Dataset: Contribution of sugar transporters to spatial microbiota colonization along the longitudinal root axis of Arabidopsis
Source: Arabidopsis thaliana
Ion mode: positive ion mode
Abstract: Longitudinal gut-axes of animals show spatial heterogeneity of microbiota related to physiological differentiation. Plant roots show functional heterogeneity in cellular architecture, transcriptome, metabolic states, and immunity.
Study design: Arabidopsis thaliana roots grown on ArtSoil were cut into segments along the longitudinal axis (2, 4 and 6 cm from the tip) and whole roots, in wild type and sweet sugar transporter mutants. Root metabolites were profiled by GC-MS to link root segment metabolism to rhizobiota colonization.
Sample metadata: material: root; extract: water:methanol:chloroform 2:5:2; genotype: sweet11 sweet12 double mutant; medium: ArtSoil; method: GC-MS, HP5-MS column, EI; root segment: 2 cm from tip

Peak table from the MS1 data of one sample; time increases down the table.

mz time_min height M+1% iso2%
235.2 23.93 6.6e3 23 14
241.2 23.93 6.6e3 - -
200.1 23.93 6.3e3 - -
233.2 23.93 6.1e3 - -
156.1 23.93 6.0e3 - -
234.2 23.93 5.6e3 - -
367.3 23.93 5.5e3 - -
195.1 23.93 5.5e3 - -
116.0 23.93 5.5e3 - -
342.1 23.93 4.4e3 - -
484.4 23.93 4.3e3 - -
178.1 23.93 4.3e3 - -
248.2 23.93 3.5e3 - -
250.1 23.93 3.5e3 - -
328.1 23.93 3.3e3 - -
243.2 23.93 3.0e3 - -
284.1 23.93 2.9e3 - -
154.0 23.93 2.6e3 - -
194.0 23.93 2.6e3 - -
232.1 23.93 2.5e3 - -
285.2 23.93 2.4e3 - -
198.1 23.93 2.4e3 - -
220.1 23.93 2.0e3 - -
258.1 23.93 1.9e3 - -
179.1 23.93 7.4e3 - -
205.1 23.93 6.3e3 - -
395.4 23.93 5.5e3 - -
353.3 23.93 4.1e3 - -
80.1 23.93 3.8e3 - -
485.4 23.93 3.6e3 - -
206.1 23.93 2.4e3 - -
297.1 23.93 2.2e3 - -
215.1 24.01 2.5e3 - -
295.1 24.37 4.3e3 - -
221.1 24.38 1.1e4 27 -
369.1 24.38 2.6e3 - -
355.1 24.38 8.8e3 - -
429.1 24.38 6.2e3 - -
223.0 24.39 2.2e3 - -
356.0 24.40 3.3e3 - -
357.0 24.40 2.5e3 - -
431.1 24.40 2.0e3 - -
503.1 24.40 2.1e3 - -
430.1 24.40 3.0e3 - -
484.4 24.42 2.2e3 - -
145.0 24.67 2.6e3 - -
417.0 24.67 2.2e3 - -
401.0 24.67 5.2e3 - -
268.0 24.67 3.4e3 - -
279.0 24.67 3.4e3 - -
203.0 24.67 2.0e3 - -
503.1 24.68 1.3e4 48 -
415.1 24.68 5.8e3 - -
206.1 24.68 4.1e3 - -
325.0 24.68 3.8e3 31 -
416.0 24.68 2.8e3 - -
399.0 24.68 2.4e3 38 -
155.0 24.68 2.2e3 - -
143.0 24.68 1.9e3 - -
266.0 24.68 1.9e3 - -
341.0 24.68 1.8e4 33 28
369.1 24.68 1.1e4 39 25
267.0 24.68 9.9e3 - -
218.1 24.68 7.8e3 - -
205.1 24.68 7.7e3 - -
271.1 24.68 7.2e3 28 22
265.0 24.68 5.2e3 - -
505.1 24.68 5.1e3 40 -
189.0 24.68 3.5e3 - -
403.0 24.68 2.7e3 - -
339.0 24.68 2.6e3 - -
157.0 24.68 2.5e3 - -
257.0 24.68 2.5e3 - -
332.0 24.68 2.1e3 - -
437.2 24.68 1.1e4 44 23
129.0 24.68 8.7e3 - -
451.2 24.68 7.5e3 37 26
169.0 24.68 7.3e3 19 15
243.1 24.68 5.0e3 - -
219.1 24.68 4.9e3 - -
402.0 24.68 2.3e3 - -
230.1 24.68 2.2e3 - -
305.1 24.68 2.1e3 - -
319.1 24.69 4.1e3 - -
231.1 24.69 2.4e3 - -
245.1 24.69 2.0e3 - -
111.0 24.86 2.2e3 - -
219.1 24.94 6.5e3 - -
237.0 24.94 2.8e3 - -
236.0 24.95 6.7e3 - -
179.0 24.95 5.6e3 - -
71.1 24.95 4.7e3 - -
85.1 24.95 4.0e3 - -
238.1 24.95 4.0e3 - -
488.4 24.95 3.7e3 39 19
203.0 24.95 1.9e3 - -
192.0 24.96 4.6e3 - -
279.0 25.83 2.2e3 - -
282.0 25.84 1.2e4 - -
342.0 25.84 4.3e3 - -
504.1 25.84 3.9e3 - -
295.1 25.84 1.3e4 32 29
283.0 25.84 7.4e3 26 13
401.0 25.84 3.7e3 40 -
341.0 25.85 1.1e4 - -
415.0 25.85 3.9e3 - -
343.0 25.85 3.6e3 34 -
505.1 25.85 3.0e3 46 19
369.1 25.85 6.8e3 38 -
145.0 25.85 2.1e3 - -
503.1 25.85 8.5e3 - -
324.9 25.85 2.6e3 - -
403.0 25.85 2.0e3 - -
339.0 25.86 2.0e3 - -
316.2 25.94 7.8e3 - -
175.1 25.95 4.6e3 - -
85.0 26.55 2.4e3 - -
307.1 26.56 2.0e3 31 -
219.0 26.57 3.8e3 - -
576.4 26.57 2.5e3 - -
